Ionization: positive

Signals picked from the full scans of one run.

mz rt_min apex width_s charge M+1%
519.134 16.86 4.4e1 6 - -
554.554 16.86 4.3e1 5 - -
619.585 16.86 4.1e1 4 - -
523.500 16.86 3.6e1 8 - -
692.704 16.86 3.4e1 8 - -
629.564 16.86 3.4e1 4 - -
670.638 16.86 3.2e1 6 - -
750.535 16.86 2.9e1 9 - -
558.495 16.86 2.3e1 5 - -
590.574 16.87 6.2e1 7 - -
607.586 16.87 5.2e1 4 - -
638.644 16.87 4.6e1 4 - -
445.318 16.87 3.9e1 7 - -
399.310 16.87 3.6e1 3 - -
648.635 16.88 6.7e1 7 - -
576.543 16.88 5.5e1 5 - -
595.587 16.88 5.3e1 4 - -
588.551 16.88 4.2e1 10 - -
628.577 16.88 4.1e1 6 - -
631.583 16.88 3.9e1 4 - -
623.619 16.88 3.7e1 6 - -
273.171 16.88 2.6e1 7 - -
542.453 16.88 2.0e1 7 - -
527.414 16.88 1.7e1 4 - -
605.583 16.89 4.5e1 8 - -
614.562 16.89 4.2e1 5 - -
534.495 16.89 4.2e1 9 - -
563.530 16.89 3.7e1 4 - -
415.298 16.89 2.7e1 3 - -
639.663 16.89 2.5e1 10 - -
506.475 16.89 2.4e1 7 - -
129.990 16.89 1.6e1 8 - -
616.580 16.90 6.4e1 7 - -
636.649 16.90 5.7e1 3 - -
536.520 16.90 5.4e1 6 - -
551.529 16.90 3.4e1 11 - -
547.504 16.90 2.3e1 5 - -
596.605 16.90 6.5e1 36 - -
401.292 16.90 4.3e1 7 - -
678.691 16.90 4.2e1 5 - -
672.642 16.90 3.8e1 4 - -
512.517 16.90 3.6e1 16 - -
673.644 16.90 2.7e1 5 - -
647.633 16.90 2.6e1 4 - -
531.468 16.90 2.1e1 5 - -
691.515 16.90 1.7e1 4 - -
554.563 16.91 5.0e1 7 - -
562.537 16.91 4.6e1 4 - -
586.526 16.91 3.4e1 10 - -
443.334 16.91 3.2e1 6 - -
521.491 16.91 2.4e1 4 - -
640.570 16.91 2.4e1 4 - -
596.616 16.92 6.5e1 6 - -
622.624 16.92 6.4e1 3 - -
552.552 16.92 5.9e1 7 - -
540.546 16.92 4.7e1 8 - -
644.619 16.92 4.3e1 8 - -
510.499 16.92 3.9e1 6 - -
600.545 16.92 3.8e1 6 - -
642.600 16.92 3.4e1 6 - -
560.515 16.92 3.3e1 5 - -
313.241 16.92 3.1e1 7 - -
728.696 16.92 3.1e1 4 - -
102.129 16.92 2.8e1 7 - -
639.672 16.92 2.0e1 4 - -
632.616 16.93 6.3e1 8 - -
610.628 16.93 5.7e1 4 - -
624.632 16.93 4.5e1 5 - -
429.316 16.93 3.9e1 4 - -
666.686 16.93 3.9e1 7 - -
561.507 16.93 3.9e1 6 - -
656.610 16.93 3.8e1 8 - -
217.106 16.93 3.1e1 11 - -
494.473 16.93 2.4e1 3 - -
524.513 16.94 4.7e1 15 - -
609.600 16.94 4.6e1 4 - -
567.569 16.94 4.3e1 6 - -
688.661 16.94 3.8e1 9 - -
684.655 16.94 3.4e1 5 - -
520.481 16.94 3.4e1 7 - -
604.576 16.95 6.8e1 14 - -
526.538 16.95 4.5e1 14 - -
625.625 16.95 2.9e1 3 - -
414.264 16.95 2.7e1 5 - -
537.520 16.95 2.6e1 4 - -
542.572 16.95 2.2e1 6 - -
498.497 16.95 1.9e1 6 - -
588.539 16.95 5.1e1 9 - -
357.267 16.95 4.3e1 10 - -
579.562 16.95 3.7e1 5 - -
690.685 16.95 3.6e1 2 - -
629.575 16.95 3.4e1 4 - -
587.519 16.95 2.9e1 4 - -
182.193 16.96 4.7e1 12 - -
658.620 16.96 4.4e1 3 - -
619.598 16.96 3.7e1 4 - -
623.628 16.96 3.5e1 3 - -
559.499 16.96 2.8e1 14 - -
705.536 16.96 2.6e1 5 - -
764.535 16.96 2.4e1 3 - -
714.691 16.96 2.3e1 7 - -
569.589 16.96 2.2e1 4 - -
544.490 16.96 1.6e1 7 - -
562.528 16.97 4.9e1 3 1 49
637.638 16.97 3.4e1 4 - -
583.596 16.97 2.8e1 3 - -
508.483 16.97 2.7e1 6 - -
653.566 16.97 1.9e1 5 - -
615.564 16.98 3.2e1 12 - -
663.466 16.98 2.2e1 5 - -
560.504 16.99 3.1e1 4 - -
598.521 16.99 2.8e1 4 - -
595.478 16.99 2.1e1 4 - -
507.419 16.99 1.8e1 2 - -
647.618 17.00 2.2e1 5 - -
175.150 17.01 4.4e1 5 - -
699.660 17.01 3.5e1 6 - -
569.459 17.01 2.1e1 4 - -
267.183 17.01 4.1e1 2 - -
248.168 17.01 2.5e1 4 - -
376.319 17.02 6.4e1 4 - -
1274.928 17.02 6.0e1 4 1 96
282.283 17.02 5.2e1 4 - -
193.160 17.02 5.0e1 5 - -
254.250 17.02 4.6e1 4 - -
211.169 17.02 3.6e1 5 - -
651.662 17.02 3.0e1 4 - -
251.187 17.03 3.9e1 3 - -
559.486 17.03 3.4e1 4 - -
1127.492 17.03 2.6e1 3 - -
661.503 17.03 2.3e1 4 - -
703.544 17.03 1.9e1 4 - -
929.586 17.03 1.8e1 4 - -
685.441 17.04 7.5e1 5 1 39
957.586 17.04 5.5e1 5 - -
626.555 17.04 4.4e1 6 - -
534.492 17.04 2.7e1 3 - -
640.573 17.04 2.7e1 5 - -
643.599 17.04 2.6e1 4 - -
625.540 17.04 2.4e1 11 - -
982.651 17.04 2.3e1 6 - -
976.556 17.05 4.2e1 6 - -
670.629 17.05 3.7e1 4 - -
714.691 17.05 3.1e1 4 - -
915.461 17.05 2.7e1 6 1 64
555.569 17.05 2.3e1 3 - -
541.549 17.05 2.2e1 4 - -
149.027 17.05 1.8e1 6 - -
615.549 17.06 5.4e1 6 - -
599.515 17.06 3.6e1 4 - -
1027.549 17.06 3.0e1 4 - -
539.541 17.06 2.9e1 9 - -
545.460 17.06 2.8e1 5 - -
929.550 17.06 2.5e1 6 - -
568.582 17.06 6.7e1 4 - -
413.278 17.06 6.3e1 4 - -
956.630 17.06 5.7e1 4 - -
635.625 17.06 5.3e1 9 - -
609.622 17.06 5.2e1 4 - -
692.694 17.06 4.9e1 4 - -
563.538 17.06 4.2e1 4 - -
589.551 17.06 3.6e1 6 - -
1027.560 17.06 3.1e1 5 - -
509.471 17.06 2.7e1 9 - -
718.716 17.06 2.3e1 5 - -
657.620 17.06 2.0e1 6 - -
484.489 17.06 1.8e1 7 - -
664.668 17.07 7.4e1 4 - -
676.670 17.07 7.0e1 11 - -
853.467 17.07 6.2e1 6 1 46
550.530 17.07 6.1e1 6 - -
579.567 17.07 5.3e1 4 - -
540.556 17.07 4.1e1 13 - -
572.492 17.07 4.1e1 5 - -
561.511 17.07 3.9e1 7 - -
429.316 17.07 3.5e1 4 - -
558.499 17.07 3.1e1 5 - -
559.496 17.07 3.1e1 6 - -
371.273 17.07 2.4e1 5 - -
654.580 17.07 2.3e1 4 - -
556.590 17.07 2.3e1 4 - -
577.540 17.08 5.1e1 10 - -
609.612 17.08 4.9e1 4 - -
560.512 17.08 4.5e1 9 - -
627.570 17.08 4.4e1 6 - -
551.523 17.08 4.0e1 5 - -
712.667 17.08 3.2e1 5 - -
544.485 17.08 2.7e1 10 - -
1067.561 17.08 1.9e1 4 - -
927.512 17.08 1.7e1 5 - -
893.494 17.09 7.4e1 11 - -
602.562 17.09 6.9e1 22 - -
660.644 17.09 6.2e1 6 - -
584.603 17.09 3.2e1 5 - -
571.491 17.09 3.1e1 7 - -
415.294 17.09 2.7e1 6 - -
505.434 17.09 1.9e1 4 - -
705.721 17.09 1.8e1 5 - -
576.554 17.10 6.1e1 5 - -
690.682 17.10 5.6e1 7 - -
537.511 17.10 3.7e1 4 - -
629.575 17.10 3.5e1 11 - -
535.491 17.10 3.3e1 5 - -
586.538 17.10 3.3e1 5 - -
720.741 17.10 3.1e1 5 - -
707.523 17.10 2.9e1 7 - -
541.559 17.10 2.0e1 4 - -
575.530 17.11 5.6e1 15 - -
631.595 17.11 5.3e1 8 - -
672.633 17.11 5.2e1 12 1 66
680.685 17.11 5.0e1 16 - -
567.571 17.11 5.0e1 7 - -
391.283 17.11 3.5e1 7 - -
473.359 17.11 3.0e1 5 - -
492.454 17.11 1.8e1 6 - -
478.434 17.11 1.7e1 6 - -
610.618 17.12 7.5e1 4 - -
368.394 17.12 7.1e1 3 - -
605.578 17.12 5.9e1 11 - -
182.190 17.12 5.9e1 11 - -
600.543 17.12 5.0e1 4 - -
647.610 17.12 4.6e1 4 - -
601.535 17.12 4.3e1 7 - -
665.665 17.12 4.2e1 6 - -
445.327 17.12 3.6e1 5 - -
587.519 17.12 3.6e1 7 - -
557.471 17.12 3.0e1 12 - -
265.961 17.12 2.2e1 4 - -
688.666 17.12 6.1e1 7 - -
644.616 17.12 6.0e1 14 - -
666.676 17.12 5.7e1 9 - -
548.516 17.12 5.7e1 22 - -
574.537 17.12 5.1e1 8 - -
670.619 17.12 4.6e1 3 - -
441.308 17.12 4.4e1 4 - -
385.302 17.12 4.2e1 4 - -
399.315 17.12 4.2e1 6 - -
487.365 17.12 3.7e1 4 - -
496.485 17.12 3.4e1 7 - -
498.514 17.12 3.1e1 5 - -
559.486 17.12 2.4e1 3 - -
129.987 17.12 1.7e1 4 - -
616.574 17.13 7.0e1 6 - -
581.575 17.13 6.3e1 18 - -
565.546 17.13 5.8e1 37 - -
607.590 17.13 5.7e1 3 - -
587.527 17.13 5.1e1 13 - -
401.286 17.13 4.8e1 8 - -
510.503 17.13 4.3e1 6 - -
655.597 17.13 2.9e1 3 - -
719.727 17.13 2.2e1 5 - -
369.386 17.13 1.8e1 4 - -
954.610 17.14 7.0e1 5 - -
589.537 17.14 5.2e1 6 - -
658.622 17.14 5.1e1 12 - -
419.320 17.14 3.8e1 7 - -
894.493 17.14 3.4e1 4 - -
506.469 17.14 3.2e1 10 - -
730.724 17.14 2.8e1 5 - -
577.395 17.14 2.1e1 4 - -
652.668 17.15 6.5e1 17 - -
534.507 17.15 4.8e1 4 - -
518.461 17.15 2.9e1 5 - -
511.492 17.15 2.7e1 6 - -
576.546 17.16 7.7e1 10 - -
538.534 17.16 6.6e1 8 - -
624.630 17.16 6.5e1 8 - -
579.563 17.16 6.1e1 7 - -
509.488 17.16 2.2e1 7 - -
707.503 17.16 2.1e1 3 - -
536.517 17.17 6.4e1 15 - -
633.612 17.17 5.1e1 8 - -
445.317 17.17 4.3e1 12 - -
584.501 17.17 2.7e1 4 - -
541.543 17.17 2.3e1 3 - -
506.478 17.17 2.1e1 4 - -
497.493 17.17 1.8e1 6 - -
550.532 17.17 7.8e1 25 - -
590.566 17.17 7.2e1 5 - -
574.529 17.17 4.9e1 10 - -
443.338 17.17 4.6e1 15 - -
686.651 17.17 4.1e1 6 - -
547.502 17.17 4.1e1 6 - -
698.646 17.17 3.6e1 5 - -
514.525 17.17 2.5e1 7 - -
542.570 17.17 2.2e1 3 - -
265.966 17.17 1.8e1 7 - -
528.557 17.17 1.7e1 5 - -
632.614 17.18 7.6e1 5 - -
737.548 17.18 7.4e1 3 - -
748.547 17.18 6.3e1 4 - -
637.643 17.18 5.3e1 7 - -
681.487 17.18 4.7e1 7 - -
419.313 17.18 4.5e1 8 - -
733.518 17.18 3.8e1 5 - -
665.685 17.18 3.5e1 2 - -
1348.886 17.18 2.2e1 4 - -
408.370 17.18 2.1e1 5 - -
541.441 17.18 1.8e1 5 - -
701.420 17.19 5.3e1 6 - -
753.522 17.19 5.2e1 4 - -
549.510 17.19 4.7e1 11 - -
583.595 17.19 3.8e1 8 - -
415.302 17.19 2.4e1 4 - -
628.582 17.20 5.0e1 8 - -
666.690 17.20 4.1e1 3 - -
686.670 17.20 3.8e1 5 - -
701.641 17.20 3.3e1 4 - -
558.496 17.20 2.7e1 5 - -
1347.920 17.20 2.1e1 4 - -
662.661 17.21 7.7e1 7 1 55
595.597 17.21 6.5e1 12 - -
526.532 17.21 4.9e1 4 - -
718.713 17.21 3.8e1 5 - -
562.535 17.22 6.7e1 12 - -
593.582 17.22 6.0e1 22 - -
602.563 17.22 5.7e1 5 - -
551.529 17.22 5.4e1 10 - -
732.731 17.22 3.4e1 9 - -
498.502 17.22 3.2e1 9 - -
559.495 17.22 3.1e1 6 - -
521.475 17.22 2.9e1 6 - -
391.288 17.22 2.6e1 9 - -
468.389 17.22 2.1e1 3 - -
638.658 17.22 6.9e1 17 - -
538.535 17.22 6.7e1 22 - -
603.557 17.22 5.7e1 38 - -
602.556 17.22 5.7e1 4 - -
589.555 17.22 4.8e1 3 - -
712.660 17.22 3.0e1 7 - -
393.296 17.22 2.1e1 4 - -
467.434 17.22 1.5e1 6 - -
664.675 17.23 6.5e1 9 - -
617.578 17.23 5.6e1 4 - -
399.315 17.23 5.3e1 13 - -
419.321 17.23 4.6e1 9 - -
539.534 17.23 4.4e1 8 - -
570.475 17.23 4.0e1 6 - -
534.497 17.23 3.9e1 7 - -
217.107 17.23 3.4e1 13 - -
677.666 17.23 3.4e1 6 - -
401.286 17.23 3.3e1 3 - -
613.528 17.23 3.1e1 5 - -
675.670 17.23 2.8e1 4 - -
494.461 17.23 2.5e1 4 - -
526.436 17.23 2.2e1 4 - -
489.339 17.23 2.0e1 4 - -
768.729 17.23 1.8e1 4 - -
499.393 17.23 1.5e1 4 - -
534.510 17.24 5.1e1 7 - -
642.597 17.24 4.6e1 5 - -
531.407 17.24 4.2e1 4 - -
706.710 17.24 3.9e1 8 - -
624.639 17.25 6.7e1 5 1 59
621.607 17.25 6.3e1 8 - -
674.656 17.25 6.3e1 13 - -
441.306 17.25 5.1e1 8 - -
661.627 17.25 5.1e1 4 - -
633.603 17.25 5.0e1 11 - -
673.635 17.25 3.7e1 8 - -
494.469 17.25 3.0e1 9 - -
406.335 17.25 2.5e1 10 - -
603.564 17.26 6.0e1 4 - -
510.503 17.26 5.3e1 5 - -
704.682 17.26 4.7e1 7 - -
643.592 17.26 4.0e1 6 - -
728.685 17.26 3.3e1 5 - -
488.373 17.26 2.2e1 5 - -
742.717 17.26 2.2e1 6 - -
621.616 17.27 6.1e1 9 - -
588.546 17.27 6.1e1 14 - -
658.628 17.27 6.1e1 10 - -
686.656 17.27 5.1e1 4 - -
560.518 17.27 5.0e1 6 - -
700.654 17.27 4.4e1 4 - -
546.493 17.27 3.7e1 7 - -
689.665 17.27 3.6e1 4 - -
555.561 17.27 3.0e1 8 - -
273.176 17.27 2.6e1 3 - -
698.205 17.27 2.3e1 5 1 66
690.671 17.28 6.4e1 7 - -
716.687 17.28 4.6e1 3 - -
413.270 17.28 3.9e1 9 - -
701.663 17.28 3.2e1 5 - -
473.351 17.28 2.9e1 11 - -
410.354 17.28 1.9e1 5 - -
650.660 17.28 7.3e1 9 - -
538.530 17.28 7.3e1 7 - -
644.607 17.28 6.8e1 15 - -
357.259 17.28 4.6e1 5 - -
573.499 17.28 4.2e1 12 - -
670.619 17.28 4.2e1 5 - -
496.484 17.28 3.8e1 3 - -
558.490 17.28 3.8e1 5 - -
570.590 17.28 3.5e1 6 - -
730.703 17.28 3.5e1 6 - -
621.427 17.28 2.5e1 2 - -
679.573 17.28 1.6e1 7 - -
630.594 17.29 6.5e1 11 - -
577.551 17.29 5.0e1 5 - -
